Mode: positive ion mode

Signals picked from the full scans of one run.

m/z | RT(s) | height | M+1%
823.212 | 292 | 9.3e1 | -
744.218 | 292 | 1.2e2 | -
763.192 | 292 | 6.9e1 | 53
741.205 | 293 | 3.9e3 | 38
1233.330 | 293 | 8.7e1 | 62
1293.350 | 293 | 8.5e1 | -
795.138 | 293 | 6.5e1 | -
493.128 | 293 | 2.3e3 | 30
331.075 | 293 | 2.0e3 | -
1263.345 | 293 | 2.0e2 | 63
333.090 | 293 | 1.3e2 | -
177.057 | 293 | 6.6e1 | -
771.212 | 294 | 6.2e3 | 38
824.133 | 294 | 9.9e1 | -
825.130 | 294 | 9.5e1 | 50
793.196 | 294 | 1.3e2 | -
347.075 | 295 | 1.3e2 | -
509.126 | 295 | 6.2e1 | -
655.188 | 296 | 3.9e2 | -
463.127 | 296 | 2.0e2 | -
301.072 | 297 | 3.1e2 | 17
463.122 | 297 | 1.9e2 | -
207.066 | 298 | 6.0e1 | 17
182.191 | 299 | 8.6e1 | -
639.192 | 303 | 8.6e2 | 34
569.311 | 303 | 7.8e1 | 61
609.181 | 305 | 1.0e2 | -
689.208 | 306 | 3.8e2 | 39
527.156 | 306 | 8.8e1 | -
577.156 | 307 | 3.6e2 | 34
625.178 | 308 | 3.0e2 | 35
741.204 | 309 | 5.9e2 | 39
317.033 | 309 | 1.2e2 | -
569.188 | 310 | 6.0e1 | -
801.230 | 310 | 7.9e1 | 45
771.219 | 311 | 3.0e2 | 49
639.190 | 312 | 9.7e1 | -
799.173 | 312 | 6.1e1 | -
128.953 | 313 | 6.0e1 | -
659.202 | 314 | 1.7e2 | 30
557.165 | 316 | 7.8e1 | 31
719.219 | 316 | 6.5e1 | -
353.087 | 316 | 2.3e2 | 18
859.194 | 317 | 4.5e2 | -
331.080 | 319 | 9.2e1 | -
592.051 | 319 | 5.8e1 | -
493.125 | 319 | 3.5e3 | 35
985.262 | 319 | 4.8e2 | 48
527.159 | 319 | 1.1e2 | 40
1038.175 | 319 | 1.0e2 | -
689.209 | 320 | 5.6e2 | 32
829.185 | 320 | 1.7e2 | 33
463.123 | 321 | 3.1e2 | 24
214.181 | 321 | 9.4e1 | -
507.114 | 321 | 1.5e2 | 31
835.257 | 325 | 6.6e1 | -
659.198 | 329 | 7.8e1 | 44
744.218 | 331 | 6.9e1 | -
831.235 | 331 | 2.6e2 | -
493.135 | 332 | 2.9e2 | 30
745.207 | 332 | 9.4e1 | -
689.211 | 333 | 5.2e2 | 40
719.221 | 333 | 1.0e2 | 39
689.207 | 333 | 5.2e2 | 40
835.267 | 334 | 7.0e1 | -
801.222 | 335 | 6.6e1 | -
128.953 | 335 | 5.9e1 | -
659.202 | 339 | 1.4e2 | 33
719.221 | 339 | 5.8e1 | -
801.226 | 341 | 3.1e2 | 44
128.952 | 342 | 6.0e1 | -
689.211 | 344 | 5.1e2 | 35
771.211 | 346 | 9.2e1 | -
411.039 | 348 | 3.7e2 | 19
331.085 | 348 | 5.8e1 | 21
579.138 | 350 | 7.2e1 | 28
130.968 | 361 | 7.5e1 | -
699.198 | 364 | 6.2e1 | 38
775.212 | 365 | 6.7e1 | 36
659.195 | 367 | 5.9e1 | -
689.212 | 369 | 9.1e1 | 46
342.313 | 375 | 5.7e1 | -
599.178 | 379 | 1.9e2 | 34
399.200 | 381 | 7.6e1 | -
430.133 | 381 | 7.3e1 | -
761.228 | 386 | 1.1e2 | 52
557.166 | 386 | 5.9e1 | 41
600.178 | 416 | 9.7e1 | 31
599.177 | 417 | 3.4e2 | 31
130.969 | 418 | 7.2e1 | -
599.306 | 422 | 5.7e1 | -
158.963 | 426 | 1.4e2 | 10
331.082 | 427 | 2.7e2 | 24
527.157 | 430 | 2.2e2 | 29
383.154 | 432 | 1.1e2 | -
385.151 | 432 | 6.0e1 | 29
351.213 | 432 | 6.3e2 | 23
275.200 | 432 | 5.4e2 | 23
293.212 | 432 | 3.4e2 | 24
710.373 | 432 | 3.1e2 | -
